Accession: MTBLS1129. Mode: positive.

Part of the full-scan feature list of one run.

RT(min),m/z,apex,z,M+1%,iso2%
9.34,166.107,5.1e3,-,-,-
9.35,405.263,6.0e3,-,-,-
9.35,279.096,6.7e3,-,-,-
9.35,761.576,4.7e3,1,23,-
9.36,220.026,4.6e3,-,-,-
9.50,332.335,1.6e4,-,-,-
9.50,140.998,7.9e3,-,-,-
9.50,167.993,6.5e3,-,-,-
9.51,236.073,5.0e3,-,-,-
9.51,199.187,3.7e3,-,-,-
9.52,147.931,1.7e4,-,-,-
9.52,149.931,1.6e4,-,-,-
9.52,759.567,6.8e3,-,-,-
9.52,109.076,5.7e3,-,-,-
9.52,581.363,5.3e3,-,-,-
9.52,359.240,4.5e3,-,-,-
9.52,248.055,3.9e3,-,-,-
9.52,166.104,7.0e3,-,-,-
9.52,185.115,6.4e3,-,-,-
9.53,149.082,4.9e3,-,-,-
9.54,125.084,2.4e4,-,-,-
9.54,236.070,4.5e3,1,17,-
9.55,553.386,5.0e3,1,36,-
9.55,532.383,5.8e3,1,31,-
9.55,553.392,5.2e3,1,35,-
9.55,102.091,4.5e3,-,-,-
9.57,220.026,5.4e3,-,-,-
9.59,166.105,7.0e3,-,-,-
9.60,279.092,8.5e3,-,-,-
9.60,220.023,5.5e3,-,-,-
9.62,217.104,9.8e3,-,-,-
9.68,236.070,4.8e3,-,-,-
9.69,759.573,3.8e3,-,-,-
9.71,759.565,3.8e3,-,-,-
9.73,124.200,3.8e3,-,-,-
9.79,217.107,9.7e3,-,-,-
9.79,413.263,3.7e3,1,32,-
9.80,217.104,9.5e3,-,-,-
9.84,236.073,4.7e3,-,-,-
9.86,279.092,7.7e3,-,-,-
9.92,738.544,5.5e3,1,43,-
10.00,123.091,1.3e4,-,-,-
10.00,209.202,2.0e4,-,-,-
10.00,312.327,1.1e4,-,-,-
10.00,375.202,9.9e3,-,-,-
10.00,280.097,5.6e3,-,-,-
10.00,382.320,4.6e3,-,-,-
10.00,167.991,4.5e3,-,-,-
10.00,100.111,4.4e3,-,-,-
10.00,318.928,4.4e3,-,-,-
10.01,413.263,3.7e3,-,-,-
10.01,236.070,5.5e3,1,13,-
10.01,784.580,3.8e3,-,-,-
10.04,532.385,5.3e3,-,-,-
10.06,279.092,8.3e3,-,-,-
10.07,786.597,6.7e3,-,-,-
10.12,236.070,5.6e3,-,-,-
10.14,558.483,1.2e4,1,35,-
10.14,518.492,9.9e3,1,35,10
10.15,492.475,3.7e3,-,-,-
10.16,217.104,1.1e4,-,-,-
10.17,220.023,5.2e3,-,-,-
10.19,761.584,5.7e3,-,-,-
10.20,430.378,1.3e4,1,23,-
10.20,429.373,2.7e4,-,-,-
10.20,137.107,4.0e3,-,-,-
10.23,220.023,4.9e3,-,-,-
10.26,217.104,1.0e4,-,-,-
10.37,236.070,5.9e3,-,-,-
10.40,236.073,5.6e3,-,-,-
10.42,532.383,4.6e3,1,33,-
10.43,279.092,8.1e3,-,-,-
10.47,220.023,5.8e3,-,-,-
10.50,370.357,2.5e4,-,-,-
10.50,141.000,1.2e4,-,-,-
10.50,338.346,1.1e4,-,-,-
10.50,382.315,4.4e3,-,-,-
10.50,167.992,3.6e3,-,-,-
10.51,111.091,1.1e4,1,10,-
10.53,97.075,7.0e3,-,-,-
10.56,102.127,2.1e4,1,8,-
10.56,301.072,7.8e3,1,21,-
10.56,279.092,7.6e3,-,-,-
10.57,437.190,5.5e3,1,27,-
10.57,338.340,4.4e3,-,-,-
10.57,326.876,5.7e3,1,14,-
10.57,337.106,3.6e3,-,-,-
10.58,106.059,2.6e4,-,-,-
10.58,361.234,2.0e4,-,-,-
10.58,149.931,1.3e4,-,-,-
10.58,121.966,1.2e4,-,-,-
10.58,185.114,1.0e4,-,-,-
10.58,138.102,7.8e3,-,-,-
10.58,254.141,5.2e3,-,-,-
10.58,441.297,5.1e3,-,-,-
10.58,165.112,3.1e4,-,-,-
10.58,158.963,2.6e4,-,-,-
10.58,125.085,2.5e4,-,-,-
10.58,669.415,2.4e4,1,32,-
10.58,236.070,1.7e4,-,-,-
10.58,359.239,1.6e4,1,19,-
10.58,148.086,1.2e4,-,-,-
10.58,713.443,1.1e4,-,-,-
10.58,301.076,8.0e3,1,20,-
10.58,218.148,7.8e3,-,-,-
10.58,110.070,6.7e3,-,-,-
10.58,425.211,6.6e3,1,25,-
10.58,150.101,6.3e3,-,-,-
10.58,189.113,5.9e3,-,-,-
10.58,204.122,5.1e3,-,-,-
10.58,463.218,4.5e3,-,-,-
10.58,162.101,4.3e3,-,-,-
10.58,191.128,4.2e3,-,-,-
10.59,217.104,1.4e4,-,-,-
10.59,532.380,7.6e3,-,-,-
10.59,576.411,7.5e3,-,-,-
10.59,620.436,7.0e3,-,-,-
10.59,207.123,4.6e3,-,-,-
10.59,610.185,4.2e3,1,59,-
10.59,206.137,4.2e3,-,-,-
10.59,90.976,3.6e3,-,-,-
10.59,666.482,2.9e4,-,-,-
10.59,261.130,2.9e4,-,-,-
10.59,305.156,2.9e4,-,-,-
10.59,854.562,2.8e4,-,-,-
10.59,820.514,2.3e4,-,-,-
10.59,900.572,2.2e4,-,-,-
10.59,918.536,1.4e4,-,-,-
10.59,437.233,1.2e4,-,-,-
10.59,922.553,7.7e3,-,-,-
10.60,828.552,2.7e4,1,36,-
10.60,816.581,1.7e4,-,-,-
10.60,818.596,1.6e4,-,-,-
10.60,709.581,1.3e4,-,-,-
10.60,896.540,1.3e4,-,-,-
10.60,860.611,8.1e3,-,-,-
10.60,474.833,3.2e4,-,-,-
10.60,842.523,3.2e4,-,-,-
10.60,870.546,3.1e4,-,-,-
10.60,790.556,3.0e4,-,-,-
10.60,232.927,3.0e4,-,-,-
10.60,198.938,2.9e4,-,-,-
10.60,764.053,2.7e4,-,-,-
10.60,750.043,2.6e4,-,-,-
10.60,784.865,2.6e4,-,-,-
10.60,777.547,2.3e4,-,-,-
10.60,386.761,2.2e4,-,-,-
10.60,494.810,2.0e4,-,-,-
10.60,743.585,1.7e4,-,-,-
10.60,805.075,1.7e4,-,-,-
10.60,385.900,1.6e4,-,-,-
10.60,830.563,1.5e4,-,-,-
10.60,723.044,1.5e4,-,-,-
10.60,797.512,1.3e4,-,-,-
10.60,328.898,1.3e4,-,-,-
10.60,346.260,1.2e4,-,-,-
10.60,772.055,1.2e4,-,-,-
10.60,736.582,1.2e4,-,-,-
10.60,721.466,1.2e4,-,-,-
10.60,364.260,1.0e4,-,-,-
10.60,218.908,1.0e4,-,-,-
10.60,476.746,1.0e4,-,-,-
10.60,738.523,9.4e3,-,-,-
10.60,529.728,8.9e3,-,-,-
10.60,223.987,7.8e3,-,-,-
10.60,345.210,7.7e3,-,-,-
10.60,520.340,7.1e3,-,-,-
10.60,399.977,7.0e3,-,-,-
10.60,678.506,6.9e3,-,-,-
10.60,820.613,6.3e3,-,-,-
10.61,404.785,3.2e4,2,56,-
10.61,836.614,3.0e4,-,-,-
10.61,793.559,2.7e4,-,-,-
10.61,477.756,2.4e4,-,-,-
10.61,380.266,2.4e4,2,53,-
10.61,748.526,2.3e4,-,-,-
10.61,548.406,2.3e4,1,28,-
10.61,476.309,2.2e4,-,-,-
10.61,425.783,2.2e4,-,-,-
10.61,776.549,2.0e4,-,-,-
10.61,426.318,1.9e4,2,40,-
10.61,339.218,1.9e4,-,-,-
10.61,797.622,1.9e4,-,-,-
10.61,381.740,1.9e4,2,34,-
10.61,383.788,1.9e4,2,59,-
10.61,700.523,1.8e4,-,-,-
10.61,601.517,1.6e4,1,39,-
10.61,405.784,1.6e4,-,-,-
10.61,394.749,1.5e4,2,34,-
10.61,594.487,1.5e4,-,-,-
10.61,395.758,1.5e4,-,-,-
10.61,336.217,1.4e4,-,-,-
10.61,868.526,1.4e4,-,-,-
10.61,838.627,1.3e4,-,-,-
10.61,410.761,1.2e4,2,42,-
10.61,701.548,1.1e4,-,-,-
10.61,361.272,1.1e4,-,-,-
10.61,393.278,1.1e4,-,-,-
10.61,331.844,1.1e4,-,-,-
10.61,473.735,1.0e4,-,-,-
